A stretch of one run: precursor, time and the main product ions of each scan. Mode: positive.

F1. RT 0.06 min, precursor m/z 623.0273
large: 477.9883 / 540.0061 / 558.0176 / 623.0312
small: 289.9427 / 331.9549 / 351.9611 / 393.9713 / 413.9778 / 415.9729 / 455.9847 / 457.9867 / 475.9927 / 541.0066

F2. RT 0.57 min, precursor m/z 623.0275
large: 477.9885 / 540.0067 / 623.0308
small: 331.9524 / 351.9594 / 393.9709 / 413.9760 / 415.9748 / 455.9892 / 457.9841 / 475.9946 / 478.9852 / 541.0076 / 558.0173

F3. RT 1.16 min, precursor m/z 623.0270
large: 477.9891 / 540.0057 / 623.0319
small: 289.9428 / 331.9554 / 351.9623 / 393.9710 / 413.9767 / 415.9724 / 455.9871 / 457.9798 / 475.9931 / 541.0085 / 558.0161

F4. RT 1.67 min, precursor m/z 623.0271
large: 477.9897 / 540.0060 / 558.0169 / 623.0319
small: 269.9375 / 290.9301 / 331.9564 / 351.9614 / 393.9709 / 413.9753 / 415.9708 / 455.9879 / 457.9841 / 475.9929 / 541.0073

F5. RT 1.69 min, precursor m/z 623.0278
large: 477.9907 / 540.0060 / 623.0306
small: 289.9430 / 331.9541 / 351.9604 / 393.9716 / 395.9671 / 413.9763 / 415.9715 / 416.9641 / 455.9890 / 457.9824 / 475.9934 / 541.0079 / 558.0187 / 559.0182

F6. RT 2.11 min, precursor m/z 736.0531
large: 644.0090
small: 115.0361 / 622.0291 / 645.0152 / 646.0190

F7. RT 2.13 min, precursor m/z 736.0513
large: 644.0142
small: 115.0373 / 149.0150 / 235.0927 / 303.0556 / 622.0398 / 645.0150

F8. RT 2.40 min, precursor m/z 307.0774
large: 136.0617 / 152.0573
small: 84.0863 / 97.0280 / 131.0015 / 135.0294 / 153.0591

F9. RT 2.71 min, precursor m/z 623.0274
large: 477.9898 / 540.0059 / 558.0168 / 623.0313
small: 289.9449 / 291.9384 / 331.9543 / 351.9602 / 373.9628 / 393.9709 / 395.9667 / 413.9782 / 415.9726 / 455.9874 / 457.9854 / 475.9956 / 541.0114

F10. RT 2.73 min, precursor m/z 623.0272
large: 540.0068 / 623.0320
small: 289.9430 / 331.9548 / 351.9623 / 393.9708 / 413.9763 / 415.9757 / 455.9898 / 457.9853 / 475.9937 / 477.9888 / 541.0073 / 558.0176

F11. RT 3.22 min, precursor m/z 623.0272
large: 540.0071 / 558.0180 / 623.0309
small: 125.9912 / 331.9556 / 351.9629 / 393.9715 / 413.9796 / 415.9727 / 455.9891 / 475.9930 / 477.9901 / 478.9910 / 541.0067

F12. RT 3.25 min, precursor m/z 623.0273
large: 477.9905 / 540.0064 / 558.0172 / 623.0319
small: 289.9438 / 291.9388 / 331.9546 / 351.9620 / 353.9543 / 393.9701 / 395.9679 / 413.9785 / 415.9736 / 455.9868 / 457.9867 / 475.9953 / 541.0083 / 559.0181

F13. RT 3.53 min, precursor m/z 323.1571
large: 136.0751 / 164.0704
small: 81.0708 / 84.9604 / 96.0800 / 124.0757 / 137.0758 / 182.0813 / 184.9397 / 229.1695 / 230.9284

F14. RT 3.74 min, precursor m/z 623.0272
large: 477.9881 / 540.0048 / 623.0312
small: 331.9536 / 351.9598 / 373.9620 / 393.9690 / 413.9747 / 415.9729 / 455.9875 / 457.9823 / 475.9945 / 541.0040 / 558.0178

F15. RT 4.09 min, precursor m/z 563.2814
large: 343.1660
small: 120.0819 / 159.0939 / 344.1647 / 345.1771 / 438.2038 / 439.2037 / 464.2207 / 465.2173 / 466.2313 / 563.2839

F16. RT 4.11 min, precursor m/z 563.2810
large: 343.1666 / 344.1676
small: 269.1322 / 345.1737 / 438.2026 / 439.2013 / 464.2147 / 466.2414 / 467.2307 / 561.2823 / 563.2878

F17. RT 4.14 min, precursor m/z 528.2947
large: 353.1784 / 412.3212 / 413.3240 / 430.3299 / 510.2862 / 511.2890
small: 128.0719 / 147.1169 / 156.1024 / 161.1320 / 162.1360 / 255.2136 / 354.1804 / 365.2796 / 431.3367 / 463.2485 / 512.2991 / 528.2999

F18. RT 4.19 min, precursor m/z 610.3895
large: 592.3817 / 593.3866
small: 127.0431 / 409.2082 / 427.2236 / 430.3304 / 469.8244 / 512.8800 / 526.1717 / 594.3726

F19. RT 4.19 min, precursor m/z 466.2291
large: 344.1738
small: 285.1609 / 286.1658 / 343.1651 / 345.1759 / 466.2292

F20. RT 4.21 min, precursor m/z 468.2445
large: 285.1603 / 344.1731
small: 225.1397 / 270.1385 / 271.1460 / 286.1661 / 343.1638 / 345.1779

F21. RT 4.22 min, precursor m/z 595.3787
large: 86.0976 / 169.1339 / 280.1666
small: 149.1384 / 157.1355 / 159.0866 / 167.0810 / 179.1097 / 197.1263 / 198.1314 / 203.1396 / 204.1380 / 268.1661 / 281.1717 / 282.1699 / 351.2028 / 382.2371 / 393.2480

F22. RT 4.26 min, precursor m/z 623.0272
large: 477.9892 / 540.0064 / 558.0164 / 623.0321
small: 329.9581 / 331.9525 / 351.9608 / 393.9702 / 413.9765 / 415.9737 / 455.9862 / 457.9833 / 475.9950 / 541.0092

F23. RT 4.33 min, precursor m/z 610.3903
large: 592.3851 / 593.3861
small: 215.1391 / 216.1436 / 430.3292 / 432.3427 / 465.2190 / 594.3913

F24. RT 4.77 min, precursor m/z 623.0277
large: 477.9877 / 540.0063 / 623.0319
small: 289.9417 / 331.9529 / 351.9586 / 353.9567 / 393.9718 / 395.9644 / 413.9777 / 415.9746 / 455.9874 / 457.9911 / 475.9947 / 541.0124 / 558.0172

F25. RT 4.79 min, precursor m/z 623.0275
large: 477.9886 / 540.0049 / 623.0312
small: 289.9421 / 331.9516 / 351.9603 / 393.9712 / 413.9760 / 415.9740 / 455.9883 / 457.9817 / 475.9956 / 478.9849 / 541.0105 / 558.0149 / 559.0208

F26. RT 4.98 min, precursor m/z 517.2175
large: 142.9390
small: 84.0817 / 99.9865 / 130.0872 / 144.9350 / 147.1123 / 160.9489 / 485.3763 / 503.3844 / 515.2020 / 517.2173

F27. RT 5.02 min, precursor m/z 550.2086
large: 429.2278 / 447.2378 / 448.2463 / 509.1832 / 527.1993 / 528.2005 / 545.2068
small: 99.9906 / 133.9703 / 158.0946 / 175.1195 / 176.1125 / 411.2228 / 412.2239 / 413.2312 / 430.2323 / 445.2089 / 546.2108

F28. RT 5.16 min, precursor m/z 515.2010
large: 142.9387 / 395.2557 / 396.2588
small: 397.2632 / 417.2394 / 418.2376 / 435.2485 / 436.2513

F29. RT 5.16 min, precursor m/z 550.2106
large: 429.2330 / 447.2422 / 509.1888 / 527.1985 / 528.2013 / 545.2078
small: 411.2225 / 412.2237 / 430.2406 / 448.2451 / 510.1920 / 511.1855 / 529.2039 / 546.2125 / 547.2133

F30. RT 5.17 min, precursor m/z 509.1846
large: 429.2319 / 447.2414 / 448.2453
small: 142.9412 / 393.2116 / 411.2207 / 412.2268 / 430.2407 / 433.2479

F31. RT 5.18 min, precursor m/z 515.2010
large: 142.9389 / 395.2552 / 396.2604
small: 397.2558 / 417.2384 / 418.2358 / 435.2530 / 436.2512 / 515.2048

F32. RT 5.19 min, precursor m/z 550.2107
large: 411.2209 / 429.2329 / 447.2428 / 448.2460 / 527.1981 / 528.2034
small: 412.2230 / 430.2403 / 449.2645 / 465.2560 / 509.1861 / 510.1919 / 511.1980 / 529.2013 / 545.2083 / 546.2127 / 547.2065 / 550.2072

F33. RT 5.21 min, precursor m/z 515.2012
large: 142.9397 / 395.2566
small: 144.9427 / 213.1661 / 226.1763 / 289.2098 / 396.2591 / 397.2635 / 413.2318 / 415.2402 / 417.2390 / 418.2415 / 419.2532 / 435.2564 / 437.2654

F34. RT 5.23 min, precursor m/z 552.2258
large: 395.2249 / 413.2374 / 414.2404 / 431.2447 / 449.2545 / 493.1928 / 511.2048 / 512.2077 / 527.1994 / 529.2122
small: 357.2793 / 396.2268 / 411.2180 / 447.2420 / 494.1897 / 530.2142 / 545.2041 / 547.2228

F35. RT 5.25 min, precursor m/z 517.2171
large: 142.9389
small: 144.9339 / 160.9516 / 395.2546 / 396.2619 / 397.2423 / 419.2551 / 437.2634 / 517.2178

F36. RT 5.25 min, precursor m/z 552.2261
large: 395.2297 / 413.2366 / 431.2464 / 447.2452 / 449.2539 / 493.1913 / 511.2050 / 529.2127 / 530.2173
small: 396.2281 / 411.2221 / 414.2402 / 432.2522 / 494.1981 / 512.2060 / 513.2059 / 527.2001 / 547.2263

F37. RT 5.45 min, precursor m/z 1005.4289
large: 631.1539
small: 357.2801 / 397.2763 / 632.1572 / 633.1497 / 637.1693 / 649.1531 / 1005.4346

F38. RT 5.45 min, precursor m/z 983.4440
large: 517.2215 / 885.4866 / 886.4907 / 887.4953
small: 357.2850 / 397.2766 / 398.2704 / 511.1930 / 529.2304 / 530.2125 / 535.2222 / 613.1042 / 787.5120 / 867.4642 / 888.4998 / 891.4914 / 909.5151 / 971.4894

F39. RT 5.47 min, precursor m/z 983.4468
large: 885.4830 / 886.4902
small: 357.2720 / 397.2708 / 398.2805 / 517.2227 / 529.2113 / 535.2418 / 547.2055 / 887.4828 / 888.4960 / 909.5226

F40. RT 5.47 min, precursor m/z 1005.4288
large: 631.1530
small: 262.8906 / 357.2750 / 358.2780 / 397.2677 / 517.2137 / 530.3177 / 632.1529 / 633.1609 / 637.1759 / 649.1660 / 860.0614 / 893.5045

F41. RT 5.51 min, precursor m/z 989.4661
large: 517.2196
small: 115.0404 / 142.9379 / 216.9256 / 295.1556 / 397.2759 / 499.2193 / 518.2178 / 519.2125 / 535.2321 / 536.2343 / 622.0297 / 884.0004 / 885.4865 / 887.4982 / 888.4978 / 909.5101 / 910.5275

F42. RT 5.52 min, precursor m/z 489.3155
large: 489.3172
small: 94.0751 / 357.2764 / 375.8873 / 487.3122

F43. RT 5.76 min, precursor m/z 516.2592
large: 429.2332 / 465.2535 / 466.2504
small: 430.2297 / 431.2368 / 447.2455 / 448.2401 / 449.2550 / 463.3019 / 467.2543 / 488.2718

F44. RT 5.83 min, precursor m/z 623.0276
large: 477.9891 / 540.0057 / 558.0153 / 623.0309
small: 291.9414 / 331.9565 / 351.9610 / 373.9623 / 393.9727 / 413.9789 / 415.9740 / 455.9856 / 475.9933 / 478.9918 / 541.0146 / 559.0165

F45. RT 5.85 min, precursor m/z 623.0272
large: 477.9900 / 540.0063 / 558.0164 / 623.0317
small: 269.9366 / 331.9543 / 351.9590 / 393.9684 / 395.9686 / 413.9756 / 415.9710 / 455.9883 / 457.9873 / 475.9908 / 478.9902 / 541.0100 / 559.0141

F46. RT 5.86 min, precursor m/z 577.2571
large: 397.2430 / 415.2541 / 416.2533 / 495.2079 / 513.2209 / 514.2247
small: 172.9453 / 177.1621 / 217.1966 / 335.0464 / 349.0639 / 377.0953 / 395.2269 / 398.2512 / 433.2581 / 435.2646 / 493.1906 / 496.2096

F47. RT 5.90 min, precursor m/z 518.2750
large: 413.2367 / 431.2467 / 432.2494 / 449.2564 / 467.2678
small: 395.2296 / 396.2267 / 414.2386 / 430.2332 / 431.2081 / 433.2464 / 450.2573 / 451.2646 / 468.2690 / 477.2477 / 495.2629 / 496.2672

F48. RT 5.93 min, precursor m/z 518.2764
large: 413.2367 / 429.2290 / 447.2440 / 449.2541 / 465.2518 / 466.2581 / 467.2697
small: 355.0518 / 392.2469 / 411.2238 / 430.2334 / 431.2433 / 432.2541 / 448.2415 / 450.2572 / 453.1102 / 468.2824 / 495.2679

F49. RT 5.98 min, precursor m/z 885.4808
large: 527.2000 / 545.2089
small: 142.9393 / 478.2146 / 478.7197 / 501.2246 / 528.2090 / 529.2065 / 546.2087 / 547.2143 / 563.2197 / 564.2227 / 885.4861

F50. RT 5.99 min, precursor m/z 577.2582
large: 397.2424 / 415.2522 / 433.2632 / 495.2093 / 496.2102 / 513.2191 / 514.2225
small: 136.9214 / 149.1324 / 203.1805 / 349.0620 / 398.2446 / 416.2548 / 431.1430 / 434.2672 / 497.2081 / 515.2231 / 531.2327

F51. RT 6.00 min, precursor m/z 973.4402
large: 615.1591 / 633.1684
small: 262.8904 / 274.8809 / 292.8946 / 616.1592 / 617.1606 / 621.1740 / 634.1735 / 635.1664 / 636.1766

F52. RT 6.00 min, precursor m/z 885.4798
large: 527.1973 / 545.2097 / 546.2127
small: 142.9391 / 359.2923 / 381.2738 / 514.9263 / 523.2172 / 528.2015 / 547.2098 / 563.2210 / 564.2287 / 885.4788

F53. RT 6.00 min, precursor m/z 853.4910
large: 495.2095 / 513.2181
small: 359.2963 / 397.2497 / 496.2121 / 497.2059 / 514.2235 / 515.2241

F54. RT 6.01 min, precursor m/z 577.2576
large: 397.2419 / 415.2537 / 433.2639 / 495.2087 / 496.2126 / 513.2188 / 514.2247
small: 149.1320 / 163.1471 / 349.0600 / 398.2437 / 416.2550 / 431.1426 / 434.2663 / 451.2740 / 497.2073 / 515.2173 / 531.2344

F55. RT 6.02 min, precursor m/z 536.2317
large: 397.2408 / 415.2516 / 416.2538 / 433.2613 / 495.2097 / 513.2182
small: 121.1021 / 136.9227 / 149.1350 / 154.9334 / 163.1480 / 172.9445 / 233.0822 / 398.2458 / 434.2642 / 451.2763 / 496.2094 / 514.2232

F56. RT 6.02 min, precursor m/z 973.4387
large: 633.1682 / 634.1710
small: 262.8900 / 274.8816 / 292.8918 / 359.2932 / 615.1534 / 616.1631 / 617.1610 / 621.1765 / 635.1664

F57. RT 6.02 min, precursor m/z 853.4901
large: 495.2085 / 513.2203 / 514.2249
small: 433.2709 / 496.2140 / 497.2040 / 501.2323 / 513.0909 / 515.2220 / 531.2332

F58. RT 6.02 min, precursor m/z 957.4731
large: 142.9386 / 501.2253
small: 144.9344 / 222.8941 / 381.2804 / 382.2776 / 495.2127 / 502.2283 / 503.2235 / 515.2247 / 519.2339 / 617.1902

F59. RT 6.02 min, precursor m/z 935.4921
large: 381.2763 / 399.2875
small: 382.2802 / 383.2827 / 400.2902 / 401.2953 / 479.2431 / 480.2465 / 739.5660

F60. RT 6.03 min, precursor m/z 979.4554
large: 262.8883 / 621.1678
small: 264.8864 / 276.8805 / 360.2992 / 545.2129 / 617.1567 / 622.1767 / 623.1748 / 633.1707 / 634.1802 / 635.1672 / 636.1704 / 979.4550

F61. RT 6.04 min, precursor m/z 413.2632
large: 411.2495 / 413.2652
small: 85.0691

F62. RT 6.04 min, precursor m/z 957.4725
large: 142.9382 / 501.2253 / 502.2283
small: 359.2966 / 503.2247 / 504.2306 / 514.2347 / 515.2251 / 519.2321 / 520.2432 / 567.1844 / 599.1998 / 617.1918 / 619.1895

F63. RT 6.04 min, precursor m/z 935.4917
large: 381.2771 / 382.2806
small: 359.2921 / 399.2887 / 400.2926 / 479.2432 / 513.2253 / 739.5648

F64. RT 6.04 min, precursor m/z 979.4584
large: 262.8867 / 621.1758
small: 164.9236 / 264.8846 / 359.2961 / 525.1765 / 541.2222 / 543.1865 / 545.2075 / 617.1541 / 622.1854 / 623.1617 / 634.1720 / 635.1726 / 636.1674 / 637.1579 / 885.4885 / 979.4635

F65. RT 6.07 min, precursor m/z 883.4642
large: 525.1827 / 543.1915
small: 142.9366 / 411.2484 / 501.2191 / 526.1823 / 527.1870 / 543.1141 / 544.1990 / 545.2053 / 546.2162 / 563.2107 / 564.2340

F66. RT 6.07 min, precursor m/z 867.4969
large: 411.2510 / 412.2530 / 413.2649
small: 373.2695 / 390.2690 / 414.2669 / 438.1983

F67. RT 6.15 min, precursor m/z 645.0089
large: 207.1491 / 228.9720 / 250.9552 / 286.9284 / 546.0019 / 547.4177 / 609.2463 / 645.0140
small: 330.0121

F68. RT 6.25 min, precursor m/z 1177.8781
large: 357.2795 / 375.2899 / 785.5932 / 786.5966
small: 358.2829 / 376.2932 / 393.3001 / 767.5823 / 768.5851 / 787.6005

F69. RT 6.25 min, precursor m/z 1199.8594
large: 415.2827 / 807.5749 / 808.5784
small: 416.2858 / 433.2930 / 608.4197 / 608.9221 / 809.5814

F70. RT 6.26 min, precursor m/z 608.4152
large: 357.2794 / 358.2828
small: 339.2708 / 403.2678 / 403.7698 / 412.2729 / 412.7772 / 421.2791 / 421.7784 / 431.2493 / 449.2565 / 467.2706 / 599.9146 / 608.4180

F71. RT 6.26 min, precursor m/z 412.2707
large: 357.2794 / 358.2823
small: 121.1018 / 135.1176 / 149.1328 / 161.1326 / 175.1491 / 195.1391 / 203.1801 / 215.1790 / 221.1539 / 243.2149 / 247.1700 / 261.1859 / 275.2005 / 339.2699 / 359.2883 / 395.2253

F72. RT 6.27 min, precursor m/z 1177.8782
large: 357.2795 / 375.2903 / 785.5933 / 786.5964
small: 358.2824 / 376.2935 / 393.3007 / 767.5828 / 768.5870 / 787.5999

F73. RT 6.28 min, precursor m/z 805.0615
large: 415.2824 / 608.4198
small: 357.2801 / 416.2859 / 433.2923 / 608.9213 / 609.4243

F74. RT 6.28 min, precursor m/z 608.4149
large: 357.2793 / 358.2824
small: 339.2693 / 359.2868 / 403.2675 / 403.7676 / 412.2726 / 412.7744 / 421.2792 / 431.2492 / 449.2571 / 467.2655 / 599.4134 / 599.9159 / 608.4198

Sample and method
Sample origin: Homo sapiens
Mass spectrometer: maXis
Preparation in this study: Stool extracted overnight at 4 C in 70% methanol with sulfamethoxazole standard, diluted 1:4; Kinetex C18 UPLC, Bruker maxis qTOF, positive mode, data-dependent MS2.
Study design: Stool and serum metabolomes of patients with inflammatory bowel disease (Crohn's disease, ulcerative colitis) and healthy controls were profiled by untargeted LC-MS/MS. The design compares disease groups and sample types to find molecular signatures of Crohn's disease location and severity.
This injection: material: feces; clinical group: Crohn's disease
Dataset: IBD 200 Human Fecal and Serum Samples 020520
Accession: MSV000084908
